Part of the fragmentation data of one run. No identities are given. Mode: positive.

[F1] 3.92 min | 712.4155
BEGIN PEAKS
155.089 [12]
183.130 [10]
216.120 [12]
217.132 [10]
229.153 [14]
234.165 [10]
320.169 [14]
439.248 [16]
440.243 [9]
499.301 [11]
552.293 [9]
594.285 [9]
599.332 [13]
712.414 [100]
END PEAKS

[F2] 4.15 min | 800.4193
BEGIN PEAKS
195.112 [33]
213.125 [29]
227.103 [33]
229.156 [36]
245.129 [31]
310.180 [42]
344.180 [100]
344.223 [24]
345.186 [52]
391.193 [59]
392.204 [24]
570.284 [25]
588.303 [63]
589.305 [22]
END PEAKS

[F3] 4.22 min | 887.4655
BEGIN PEAKS
229.156 [9]
286.177 [7]
337.223 [8]
365.224 [21]
480.280 [29]
481.284 [14]
512.287 [11]
627.344 [18]
628.337 [12]
643.326 [8]
772.404 [26]
773.410 [8]
790.425 [12]
887.460 [100]
END PEAKS

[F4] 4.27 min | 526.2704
BEGIN PEAKS
116.072 [19]
226.155 [20]
229.153 [100]
230.111 [32]
235.109 [22]
245.109 [22]
286.175 [21]
297.166 [22]
313.152 [20]
325.168 [19]
343.161 [19]
383.231 [24]
446.214 [25]
500.209 [22]
END PEAKS

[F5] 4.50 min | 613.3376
BEGIN PEAKS
169.140 [15]
174.065 [16]
212.155 [13]
219.129 [14]
230.116 [13]
244.128 [14]
256.055 [16]
259.155 [19]
287.150 [100]
288.158 [21]
455.157 [16]
537.111 [15]
610.327 [13]
611.332 [15]
END PEAKS

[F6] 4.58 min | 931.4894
BEGIN PEAKS
156.072 [15]
181.020 [14]
189.092 [15]
234.171 [15]
249.126 [15]
305.146 [32]
315.211 [16]
365.212 [22]
383.229 [100]
521.269 [20]
627.347 [52]
678.319 [17]
750.321 [15]
931.490 [25]
END PEAKS

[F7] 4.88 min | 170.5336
BEGIN PEAKS
98.067 [67]
103.052 [30]
128.046 [60]
130.044 [42]
136.069 [60]
152.051 [100]
159.019 [74]
166.949 [34]
END PEAKS

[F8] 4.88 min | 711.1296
BEGIN PEAKS
207.054 [63]
208.056 [18]
225.066 [100]
226.071 [12]
229.153 [13]
237.032 [8]
263.013 [11]
273.060 [16]
274.116 [12]
299.030 [8]
317.042 [18]
375.039 [8]
384.047 [21]
505.080 [19]
END PEAKS

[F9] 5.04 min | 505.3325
BEGIN PEAKS
131.987 [13]
176.021 [13]
202.107 [14]
238.179 [15]
266.933 [17]
335.152 [14]
340.960 [25]
352.389 [14]
354.164 [14]
372.952 [13]
398.974 [15]
413.261 [17]
437.917 [12]
505.333 [100]
END PEAKS

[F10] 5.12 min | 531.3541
BEGIN PEAKS
72.081 [13]
93.067 [13]
116.070 [15]
120.084 [14]
149.018 [15]
185.013 [14]
200.102 [13]
227.143 [14]
235.117 [36]
263.011 [14]
291.977 [15]
335.093 [15]
373.055 [15]
531.354 [100]
END PEAKS

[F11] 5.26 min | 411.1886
BEGIN PEAKS
131.002 [32]
149.010 [25]
151.032 [10]
167.020 [14]
178.047 [9]
184.797 [10]
191.021 [100]
206.068 [9]
209.033 [16]
209.122 [8]
226.023 [10]
238.041 [9]
279.165 [10]
409.224 [8]
END PEAKS

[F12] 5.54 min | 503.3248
BEGIN PEAKS
100.075 [9]
158.060 [8]
159.070 [9]
242.156 [10]
243.148 [9]
244.169 [100]
245.170 [12]
246.997 [10]
260.162 [78]
261.166 [13]
262.176 [15]
272.919 [11]
324.942 [9]
478.260 [8]
END PEAKS

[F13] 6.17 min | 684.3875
BEGIN PEAKS
221.992 [4]
236.086 [4]
268.166 [7]
269.840 [4]
270.094 [4]
270.184 [100]
271.191 [16]
272.199 [5]
382.985 [4]
414.089 [4]
437.194 [14]
438.199 [6]
497.168 [4]
624.856 [4]
END PEAKS

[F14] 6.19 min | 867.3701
BEGIN PEAKS
150.015 [3]
212.264 [3]
242.729 [3]
281.005 [3]
338.713 [3]
437.193 [5]
437.224 [8]
438.190 [12]
453.168 [100]
454.169 [28]
455.171 [12]
457.173 [4]
579.883 [3]
637.887 [3]
END PEAKS

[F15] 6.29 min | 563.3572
BEGIN PEAKS
111.873 [10]
203.250 [9]
219.107 [7]
231.241 [8]
266.988 [9]
289.198 [11]
292.165 [86]
293.170 [16]
294.182 [100]
295.045 [9]
295.184 [18]
306.032 [8]
310.173 [11]
360.952 [8]
END PEAKS

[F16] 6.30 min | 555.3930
BEGIN PEAKS
123.124 [11]
228.174 [9]
231.750 [10]
232.749 [10]
240.887 [12]
269.984 [10]
270.184 [100]
271.193 [12]
272.201 [97]
284.199 [64]
285.204 [21]
288.193 [48]
289.195 [15]
544.024 [14]
END PEAKS

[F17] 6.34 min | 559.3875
BEGIN PEAKS
120.079 [11]
141.822 [12]
159.071 [13]
204.155 [14]
270.186 [65]
271.191 [17]
272.198 [63]
272.240 [10]
273.202 [24]
288.195 [100]
289.198 [21]
292.191 [14]
332.000 [10]
477.278 [11]
END PEAKS

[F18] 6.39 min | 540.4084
BEGIN PEAKS
79.050 [15]
125.033 [12]
161.006 [15]
235.191 [13]
257.115 [16]
270.184 [63]
271.187 [27]
271.811 [14]
272.200 [100]
273.207 [28]
274.973 [13]
341.000 [14]
388.835 [13]
439.912 [14]
END PEAKS

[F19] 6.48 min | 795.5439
BEGIN PEAKS
117.099 [13]
233.177 [10]
311.173 [13]
325.078 [10]
436.172 [11]
457.186 [10]
458.143 [10]
531.999 [11]
544.887 [10]
579.045 [10]
676.911 [9]
734.833 [14]
752.026 [11]
795.540 [100]
END PEAKS

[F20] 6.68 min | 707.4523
BEGIN PEAKS
125.098 [13]
165.931 [15]
175.881 [12]
211.145 [9]
234.877 [10]
320.190 [10]
335.141 [11]
399.125 [10]
413.264 [12]
489.147 [11]
563.829 [10]
614.212 [10]
690.979 [10]
707.451 [100]
END PEAKS

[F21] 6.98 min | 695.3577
BEGIN PEAKS
115.959 [11]
189.039 [11]
275.183 [11]
303.166 [21]
324.197 [11]
386.228 [12]
401.228 [12]
418.192 [11]
525.226 [100]
526.238 [29]
528.238 [14]
540.229 [13]
552.505 [11]
695.350 [34]
END PEAKS

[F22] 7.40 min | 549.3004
BEGIN PEAKS
104.991 [16]
155.028 [9]
176.147 [10]
221.249 [10]
233.113 [22]
275.124 [9]
301.127 [9]
363.071 [9]
379.169 [100]
380.169 [39]
381.178 [10]
403.234 [11]
547.480 [9]
549.301 [13]
END PEAKS

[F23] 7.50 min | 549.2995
BEGIN PEAKS
104.993 [14]
143.085 [8]
172.854 [6]
216.102 [6]
233.112 [37]
234.116 [9]
272.141 [6]
334.686 [6]
351.181 [8]
379.170 [100]
379.217 [8]
380.174 [31]
511.332 [6]
549.294 [7]
END PEAKS

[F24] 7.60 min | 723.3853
BEGIN PEAKS
149.013 [12]
251.050 [24]
365.092 [15]
441.021 [14]
501.916 [13]
525.226 [100]
526.230 [33]
526.314 [16]
553.263 [28]
554.263 [13]
555.241 [12]
611.297 [13]
685.421 [13]
723.390 [98]
END PEAKS

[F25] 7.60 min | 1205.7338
BEGIN PEAKS
172.139 [11]
527.314 [48]
528.309 [16]
528.343 [15]
549.299 [9]
611.346 [9]
611.474 [9]
701.403 [100]
701.537 [10]
702.411 [63]
702.648 [10]
703.425 [18]
724.404 [9]
809.049 [9]
END PEAKS

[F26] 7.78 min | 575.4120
BEGIN PEAKS
63.928 [11]
136.058 [15]
190.080 [9]
245.946 [8]
266.086 [9]
297.239 [8]
311.149 [10]
321.269 [11]
334.901 [11]
352.247 [9]
354.003 [11]
363.189 [10]
405.185 [15]
575.414 [100]
END PEAKS

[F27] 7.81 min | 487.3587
BEGIN PEAKS
90.977 [9]
142.937 [9]
162.054 [9]
200.106 [9]
213.100 [8]
237.046 [10]
253.159 [8]
335.884 [7]
347.047 [7]
353.263 [10]
423.294 [12]
471.036 [10]
479.552 [11]
487.359 [100]
END PEAKS

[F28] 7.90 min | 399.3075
BEGIN PEAKS
107.095 [7]
109.075 [12]
121.099 [10]
139.078 [12]
149.135 [11]
167.145 [7]
185.008 [12]
193.104 [8]
212.166 [7]
299.065 [9]
343.221 [12]
382.292 [13]
397.229 [7]
399.307 [100]
END PEAKS

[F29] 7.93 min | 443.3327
BEGIN PEAKS
81.072 [21]
102.088 [15]
115.034 [11]
123.082 [13]
184.892 [12]
210.975 [17]
251.249 [14]
283.269 [11]
284.274 [11]
285.256 [12]
377.183 [12]
386.916 [11]
440.433 [15]
443.334 [100]
END PEAKS

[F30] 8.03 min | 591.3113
BEGIN PEAKS
52.015 [10]
84.082 [12]
147.000 [13]
206.077 [13]
238.947 [16]
247.094 [14]
285.129 [15]
362.162 [11]
389.415 [13]
421.180 [100]
422.188 [18]
423.178 [19]
451.136 [11]
589.412 [25]
END PEAKS

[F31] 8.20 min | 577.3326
BEGIN PEAKS
104.992 [14]
138.137 [7]
149.018 [5]
233.112 [15]
252.154 [5]
346.947 [5]
361.263 [5]
379.169 [100]
379.286 [5]
380.172 [19]
381.172 [9]
407.201 [35]
408.205 [18]
577.329 [11]
END PEAKS

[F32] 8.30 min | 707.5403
BEGIN PEAKS
111.044 [17]
118.092 [12]
129.053 [40]
163.149 [39]
171.064 [15]
181.158 [53]
182.160 [13]
199.170 [45]
239.091 [24]
275.111 [27]
293.126 [24]
365.266 [100]
366.268 [25]
563.503 [24]
END PEAKS

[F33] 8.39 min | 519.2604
BEGIN PEAKS
176.058 [4]
188.120 [4]
217.088 [5]
219.985 [4]
251.044 [10]
293.181 [4]
307.111 [5]
353.681 [4]
363.176 [5]
420.990 [4]
429.155 [4]
502.296 [5]
517.356 [6]
519.260 [100]
END PEAKS

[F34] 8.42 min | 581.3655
BEGIN PEAKS
176.066 [21]
211.130 [20]
220.186 [20]
237.147 [31]
248.142 [18]
275.012 [17]
307.184 [22]
357.182 [23]
383.211 [18]
435.306 [78]
436.316 [20]
520.258 [18]
579.369 [19]
581.363 [100]
END PEAKS

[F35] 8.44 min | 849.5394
BEGIN PEAKS
274.969 [4]
275.970 [4]
346.226 [4]
350.188 [4]
350.260 [8]
352.252 [4]
353.264 [5]
370.763 [4]
497.290 [6]
517.139 [4]
519.261 [100]
520.265 [31]
521.277 [11]
537.397 [4]
END PEAKS

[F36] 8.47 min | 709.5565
BEGIN PEAKS
86.097 [4]
87.100 [3]
199.171 [3]
275.101 [3]
353.266 [79]
354.269 [23]
355.271 [5]
377.302 [5]
378.296 [5]
378.331 [12]
379.209 [3]
379.282 [100]
380.284 [22]
381.290 [3]
END PEAKS

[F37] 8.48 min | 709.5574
BEGIN PEAKS
132.131 [5]
179.075 [6]
321.703 [4]
353.266 [100]
353.304 [8]
354.268 [17]
363.772 [4]
378.295 [6]
378.335 [12]
379.282 [74]
380.235 [4]
380.286 [22]
381.287 [10]
578.533 [5]
END PEAKS

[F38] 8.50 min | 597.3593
BEGIN PEAKS
118.062 [11]
139.115 [9]
189.083 [9]
211.057 [19]
211.131 [10]
229.068 [30]
318.247 [10]
353.277 [13]
399.199 [77]
409.294 [22]
427.231 [16]
463.340 [9]
595.346 [11]
597.359 [100]
END PEAKS

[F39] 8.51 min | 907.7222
BEGIN PEAKS
117.095 [5]
129.053 [5]
266.137 [5]
305.851 [5]
331.174 [5]
353.263 [9]
379.204 [6]
411.653 [6]
414.655 [5]
465.355 [100]
466.354 [36]
467.350 [8]
493.190 [5]
679.784 [5]
END PEAKS

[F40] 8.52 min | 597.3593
BEGIN PEAKS
180.905 [9]
211.060 [13]
211.126 [15]
212.057 [9]
229.067 [13]
267.124 [9]
353.267 [10]
363.181 [9]
399.197 [12]
400.205 [15]
409.288 [25]
427.222 [16]
517.518 [9]
597.360 [100]
END PEAKS

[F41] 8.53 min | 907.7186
BEGIN PEAKS
117.092 [11]
223.886 [9]
242.284 [9]
246.844 [10]
248.810 [9]
313.175 [10]
353.265 [11]
465.354 [100]
466.351 [38]
469.092 [9]
549.300 [9]
576.985 [10]
781.525 [9]
870.603 [9]
END PEAKS

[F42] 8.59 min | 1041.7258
BEGIN PEAKS
132.099 [5]
260.951 [5]
376.314 [9]
379.277 [19]
379.332 [4]
392.669 [5]
447.352 [5]
465.350 [8]
549.281 [5]
615.261 [4]
685.435 [100]
685.549 [5]
686.438 [51]
687.445 [17]
END PEAKS

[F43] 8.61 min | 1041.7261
BEGIN PEAKS
135.003 [10]
303.062 [9]
310.209 [10]
347.135 [11]
379.279 [12]
381.281 [8]
429.187 [8]
435.258 [9]
612.827 [9]
683.833 [8]
684.410 [11]
685.432 [100]
686.439 [34]
687.442 [11]
END PEAKS

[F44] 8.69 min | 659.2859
BEGIN PEAKS
234.019 [14]
257.224 [15]
271.843 [14]
300.931 [16]
379.273 [22]
393.072 [15]
400.282 [15]
407.199 [25]
495.267 [35]
521.519 [15]
522.457 [15]
551.327 [42]
607.382 [26]
659.288 [100]
END PEAKS

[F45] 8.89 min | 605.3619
BEGIN PEAKS
104.993 [7]
223.142 [8]
233.050 [8]
261.149 [11]
363.942 [7]
379.168 [16]
407.201 [100]
408.211 [19]
414.294 [8]
435.224 [13]
435.232 [8]
487.283 [7]
603.399 [7]
605.362 [7]
END PEAKS

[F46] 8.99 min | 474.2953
BEGIN PEAKS
111.079 [12]
215.197 [11]
250.175 [13]
251.047 [12]
316.254 [14]
372.986 [12]
420.253 [13]
471.213 [11]
471.298 [15]
471.328 [16]
471.365 [30]
472.326 [13]
472.376 [28]
474.296 [100]
END PEAKS

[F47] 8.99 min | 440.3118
BEGIN PEAKS
123.111 [8]
131.007 [8]
149.133 [8]
153.052 [10]
155.078 [10]
184.891 [13]
230.076 [8]
245.180 [10]
245.229 [9]
270.181 [9]
338.340 [11]
378.791 [9]
388.302 [10]
440.310 [100]
END PEAKS

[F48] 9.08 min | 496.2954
BEGIN PEAKS
121.099 [10]
140.072 [10]
166.026 [10]
171.142 [9]
183.016 [10]
213.123 [10]
214.021 [9]
252.151 [7]
264.044 [9]
265.714 [9]
327.226 [7]
362.826 [9]
476.177 [8]
496.298 [100]
END PEAKS

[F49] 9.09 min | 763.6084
BEGIN PEAKS
102.070 [11]
184.074 [18]
276.168 [12]
288.193 [12]
289.200 [11]
320.732 [11]
362.292 [10]
393.297 [100]
393.347 [15]
394.296 [23]
406.328 [21]
424.310 [12]
565.316 [11]
609.317 [29]
END PEAKS

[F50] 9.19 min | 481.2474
BEGIN PEAKS
131.084 [8]
203.860 [7]
275.081 [14]
287.177 [8]
297.067 [9]
300.063 [9]
315.060 [8]
341.303 [9]
348.148 [8]
379.220 [8]
424.223 [8]
445.706 [8]
479.351 [7]
481.246 [100]
END PEAKS

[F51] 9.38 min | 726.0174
BEGIN PEAKS
117.089 [6]
173.119 [4]
175.133 [5]
186.121 [7]
197.105 [4]
215.142 [8]
233.171 [4]
302.207 [5]
358.254 [4]
664.456 [5]
685.437 [100]
686.438 [37]
687.443 [14]
716.487 [4]
END PEAKS

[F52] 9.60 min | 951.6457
BEGIN PEAKS
189.075 [9]
203.126 [4]
260.156 [4]
286.180 [37]
287.185 [15]
287.891 [5]
288.195 [100]
288.972 [4]
289.198 [28]
489.388 [6]
562.880 [4]
594.575 [4]
689.517 [4]
888.650 [4]
END PEAKS

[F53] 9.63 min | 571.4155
BEGIN PEAKS
80.947 [10]
134.090 [9]
184.916 [12]
242.844 [9]
260.127 [10]
267.115 [10]
284.288 [10]
286.178 [10]
293.133 [11]
294.237 [10]
440.738 [9]
497.394 [12]
569.368 [14]
571.417 [100]
END PEAKS

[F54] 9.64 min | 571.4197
BEGIN PEAKS
80.949 [14]
182.097 [13]
184.895 [12]
230.113 [12]
260.166 [24]
314.211 [18]
347.151 [15]
347.295 [13]
383.269 [12]
387.214 [13]
440.839 [13]
458.250 [13]
527.348 [15]
571.416 [100]
END PEAKS

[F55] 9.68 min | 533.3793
BEGIN PEAKS
82.946 [34]
160.119 [41]
176.063 [35]
197.032 [51]
291.074 [55]
301.096 [52]
347.139 [52]
348.140 [52]
357.156 [34]
403.205 [100]
459.261 [71]
531.304 [65]
531.387 [42]
533.380 [52]
END PEAKS

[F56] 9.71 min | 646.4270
BEGIN PEAKS
87.042 [12]
177.122 [10]
216.138 [10]
234.149 [13]
262.135 [12]
280.158 [16]
305.180 [10]
532.296 [9]
534.302 [19]
535.298 [9]
586.404 [18]
587.410 [13]
644.406 [16]
646.426 [100]
END PEAKS

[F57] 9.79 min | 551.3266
BEGIN PEAKS
86.094 [9]
156.988 [12]
157.085 [9]
163.149 [10]
172.030 [9]
193.112 [9]
211.132 [18]
321.201 [10]
363.248 [10]
381.260 [14]
391.284 [12]
489.262 [10]
525.495 [9]
551.326 [100]
END PEAKS

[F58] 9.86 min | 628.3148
BEGIN PEAKS
154.025 [6]
184.889 [5]
190.893 [5]
239.116 [5]
439.215 [5]
441.214 [8]
442.219 [10]
497.279 [100]
498.279 [32]
498.347 [5]
499.283 [9]
603.151 [5]
625.447 [5]
628.323 [20]
END PEAKS

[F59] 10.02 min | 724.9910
BEGIN PEAKS
87.045 [11]
200.122 [7]
261.167 [9]
287.191 [7]
319.207 [6]
607.398 [8]
640.441 [6]
663.458 [15]
664.479 [6]
685.435 [100]
685.676 [7]
686.439 [36]
687.436 [6]
722.500 [8]
END PEAKS

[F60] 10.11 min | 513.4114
BEGIN PEAKS
85.104 [6]
99.075 [5]
140.962 [4]
141.070 [4]
155.967 [5]
189.140 [4]
209.976 [5]
221.181 [5]
226.951 [5]
238.068 [5]
242.850 [6]
318.793 [7]
384.982 [4]
513.411 [100]
END PEAKS

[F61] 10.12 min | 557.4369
BEGIN PEAKS
90.975 [7]
138.130 [7]
182.896 [9]
200.972 [8]
240.856 [7]
347.391 [8]
352.877 [7]
433.766 [9]
457.300 [8]
515.320 [11]
541.384 [7]
554.553 [7]
555.386 [10]
557.439 [100]
END PEAKS

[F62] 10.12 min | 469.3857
BEGIN PEAKS
107.977 [9]
131.084 [11]
143.080 [10]
176.097 [13]
185.895 [9]
216.139 [10]
243.851 [9]
252.877 [9]
260.152 [11]
284.803 [8]
311.084 [9]
413.813 [11]
423.309 [10]
469.386 [100]
END PEAKS

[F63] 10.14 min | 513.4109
BEGIN PEAKS
149.132 [4]
218.925 [3]
226.962 [3]
276.134 [4]
283.258 [3]
301.054 [4]
381.817 [3]
405.957 [3]
440.161 [4]
459.198 [4]
493.998 [4]
509.252 [4]
511.385 [7]
513.412 [100]
END PEAKS

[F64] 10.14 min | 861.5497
BEGIN PEAKS
415.173 [100]
416.178 [35]
471.238 [86]
472.238 [30]
527.297 [91]
528.303 [24]
563.223 [27]
564.235 [26]
581.235 [46]
583.366 [21]
619.283 [21]
637.306 [24]
731.418 [31]
861.549 [38]
END PEAKS

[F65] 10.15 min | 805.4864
BEGIN PEAKS
175.133 [37]
407.299 [18]
415.171 [100]
430.489 [18]
471.241 [78]
496.316 [20]
513.338 [17]
527.303 [58]
528.359 [18]
581.248 [26]
619.296 [22]
675.356 [22]
676.360 [20]
731.411 [28]
END PEAKS

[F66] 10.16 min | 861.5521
BEGIN PEAKS
415.176 [64]
416.180 [30]
471.236 [84]
472.240 [27]
527.300 [100]
528.307 [29]
581.234 [59]
583.370 [19]
619.289 [23]
637.305 [36]
638.306 [19]
675.350 [29]
676.368 [25]
779.476 [17]
END PEAKS

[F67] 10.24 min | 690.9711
BEGIN PEAKS
98.986 [20]
157.121 [22]
190.904 [19]
200.123 [18]
206.139 [20]
236.157 [19]
290.189 [19]
311.228 [18]
325.170 [20]
384.849 [20]
564.512 [18]
687.121 [19]
688.470 [100]
690.970 [69]
END PEAKS

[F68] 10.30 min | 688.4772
BEGIN PEAKS
120.968 [10]
251.088 [14]
261.174 [10]
549.487 [17]
551.488 [11]
575.230 [11]
576.352 [15]
628.452 [22]
632.455 [13]
643.448 [10]
685.435 [30]
685.512 [12]
686.444 [20]
688.477 [100]
END PEAKS

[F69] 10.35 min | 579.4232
BEGIN PEAKS
80.945 [9]
212.143 [10]
236.120 [10]
243.839 [10]
264.121 [10]
363.247 [18]
381.260 [31]
382.260 [11]
391.278 [18]
409.291 [35]
410.302 [20]
536.326 [10]
577.402 [11]
579.424 [100]
END PEAKS

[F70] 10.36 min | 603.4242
BEGIN PEAKS
142.935 [23]
196.865 [25]
216.918 [21]
225.075 [34]
233.111 [21]
261.141 [35]
284.809 [22]
389.266 [27]
433.287 [32]
490.311 [58]
490.369 [21]
545.376 [22]
601.426 [23]
603.427 [100]
END PEAKS

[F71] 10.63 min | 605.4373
BEGIN PEAKS
109.102 [13]
149.944 [13]
221.145 [13]
227.097 [15]
237.142 [17]
252.874 [13]
305.163 [13]
391.283 [18]
407.275 [38]
435.308 [24]
436.297 [16]
531.251 [16]
603.407 [26]
605.436 [100]
END PEAKS

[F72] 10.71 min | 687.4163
BEGIN PEAKS
97.062 [15]
124.124 [14]
164.007 [15]
167.145 [15]
175.030 [15]
200.854 [20]
426.840 [16]
549.487 [44]
616.494 [18]
642.506 [15]
643.433 [15]
645.432 [15]
685.438 [31]
687.421 [100]
END PEAKS

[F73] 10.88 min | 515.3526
BEGIN PEAKS
148.035 [16]
176.084 [14]
184.886 [13]
252.874 [28]
252.985 [15]
310.840 [14]
336.795 [11]
433.382 [15]
445.731 [12]
469.325 [12]
472.353 [12]
477.474 [12]
512.452 [12]
515.353 [100]
END PEAKS

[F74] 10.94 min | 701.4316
BEGIN PEAKS
158.966 [3]
226.952 [3]
246.947 [2]
311.131 [2]
316.204 [2]
392.843 [2]
429.312 [3]
583.378 [2]
645.364 [4]
698.951 [3]
699.408 [4]
699.458 [4]
699.494 [2]
701.431 [100]
END PEAKS

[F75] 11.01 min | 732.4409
BEGIN PEAKS
184.082 [4]
215.168 [4]
226.953 [4]
239.115 [4]
258.149 [9]
526.273 [17]
527.264 [4]
591.531 [4]
618.355 [4]
676.373 [5]
677.492 [5]
728.491 [4]
730.527 [14]
732.437 [100]
END PEAKS

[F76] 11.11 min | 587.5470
BEGIN PEAKS
82.944 [4]
138.001 [4]
158.965 [8]
210.048 [4]
213.180 [5]
216.919 [10]
388.242 [5]
472.914 [5]
487.327 [4]
519.296 [5]
539.540 [5]
540.409 [4]
585.814 [5]
587.546 [100]
END PEAKS

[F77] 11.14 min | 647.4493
BEGIN PEAKS
89.059 [19]
167.071 [18]
193.046 [21]
211.061 [25]
213.123 [21]
229.076 [29]
229.140 [17]
310.837 [22]
376.933 [17]
520.405 [21]
537.344 [17]
571.704 [20]
645.592 [23]
647.446 [100]
END PEAKS

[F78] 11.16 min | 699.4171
BEGIN PEAKS
87.043 [7]
90.978 [5]
95.082 [6]
134.023 [4]
187.074 [5]
203.126 [8]
226.952 [8]
342.872 [5]
418.289 [5]
589.303 [9]
645.366 [18]
646.390 [6]
675.460 [5]
699.415 [100]
END PEAKS

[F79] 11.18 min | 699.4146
BEGIN PEAKS
184.886 [6]
190.908 [8]
216.915 [6]
226.953 [25]
252.868 [6]
300.962 [6]
332.221 [6]
396.880 [6]
418.115 [6]
497.273 [6]
589.309 [11]
645.364 [8]
646.389 [8]
699.417 [100]
END PEAKS

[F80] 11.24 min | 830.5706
BEGIN PEAKS
107.963 [20]
161.020 [22]
243.944 [22]
266.864 [20]
317.158 [18]
423.002 [21]
430.918 [25]
488.846 [22]
514.829 [18]
568.980 [18]
652.366 [18]
776.540 [18]
828.566 [19]
830.577 [100]
END PEAKS

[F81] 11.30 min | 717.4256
BEGIN PEAKS
108.089 [13]
161.040 [14]
226.951 [27]
324.909 [16]
345.766 [14]
350.800 [13]
384.167 [15]
497.276 [100]
497.353 [15]
498.281 [32]
575.504 [36]
576.515 [25]
601.433 [14]
717.417 [17]
END PEAKS

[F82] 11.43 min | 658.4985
BEGIN PEAKS
157.111 [17]
158.962 [35]
192.148 [14]
216.921 [28]
225.070 [34]
226.949 [34]
229.142 [13]
433.169 [13]
433.242 [13]
544.365 [22]
545.368 [13]
546.369 [34]
656.486 [100]
658.497 [92]
END PEAKS

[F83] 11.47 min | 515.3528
BEGIN PEAKS
84.083 [16]
120.014 [16]
163.149 [15]
174.938 [14]
175.031 [25]
176.066 [28]
226.949 [21]
242.936 [15]
254.007 [17]
312.046 [14]
323.899 [15]
363.794 [15]
428.261 [14]
515.352 [100]
END PEAKS

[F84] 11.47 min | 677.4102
BEGIN PEAKS
117.098 [12]
186.994 [14]
200.952 [12]
216.921 [28]
234.926 [12]
302.201 [15]
312.039 [13]
340.962 [13]
482.530 [16]
523.991 [12]
633.080 [14]
659.500 [13]
675.434 [12]
677.407 [100]
END PEAKS

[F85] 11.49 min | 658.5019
BEGIN PEAKS
225.076 [10]
276.122 [5]
276.170 [5]
289.216 [6]
416.245 [5]
432.233 [6]
434.255 [5]
544.356 [6]
544.385 [8]
545.354 [6]
546.380 [14]
549.345 [6]
656.488 [15]
658.501 [100]
END PEAKS

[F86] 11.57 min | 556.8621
BEGIN PEAKS
123.120 [41]
158.965 [44]
216.926 [94]
218.917 [65]
219.924 [39]
223.161 [41]
226.952 [100]
300.787 [39]
362.920 [59]
490.978 [39]
491.374 [42]
553.896 [47]
554.426 [43]
554.852 [42]
END PEAKS

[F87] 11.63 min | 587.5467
BEGIN PEAKS
90.977 [5]
156.985 [6]
158.965 [19]
184.889 [11]
216.922 [10]
218.918 [8]
226.951 [8]
239.900 [6]
336.871 [6]
390.859 [5]
462.339 [6]
565.386 [6]
585.404 [5]
587.549 [100]
END PEAKS

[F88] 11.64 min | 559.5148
BEGIN PEAKS
87.050 [12]
90.977 [13]
162.053 [17]
179.131 [12]
217.082 [10]
226.948 [17]
284.806 [15]
298.020 [14]
342.907 [11]
495.374 [10]
515.312 [15]
557.475 [15]
557.510 [17]
559.516 [100]
END PEAKS

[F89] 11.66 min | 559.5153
BEGIN PEAKS
147.011 [13]
148.990 [13]
158.943 [13]
158.963 [12]
162.061 [11]
191.034 [12]
200.975 [12]
218.913 [20]
501.454 [13]
513.374 [11]
515.318 [17]
519.346 [12]
557.433 [17]
559.516 [100]
END PEAKS

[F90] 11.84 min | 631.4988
BEGIN PEAKS
158.961 [11]
162.048 [16]
418.250 [22]
418.304 [12]
457.328 [14]
474.316 [100]
475.317 [44]
530.378 [79]
530.463 [11]
531.381 [40]
532.398 [12]
586.439 [97]
587.449 [46]
588.447 [14]
END PEAKS

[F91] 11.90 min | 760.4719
BEGIN PEAKS
119.134 [13]
210.891 [13]
252.878 [12]
307.931 [12]
426.967 [12]
433.093 [12]
491.040 [12]
542.340 [13]
554.293 [12]
555.307 [24]
756.999 [14]
757.506 [22]
757.583 [18]
760.471 [100]
END PEAKS

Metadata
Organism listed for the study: Homo sapiens
Mass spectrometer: maXis
Preparation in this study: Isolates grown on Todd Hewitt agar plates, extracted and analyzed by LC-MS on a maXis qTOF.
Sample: material: clinical isolate from cystic fibrosis patient; medium: Todd Hewitt agar
Dataset: CF Strains Todd Hewitt Agar
Tags: Cystic fibrosis, bacterial isolates
Repository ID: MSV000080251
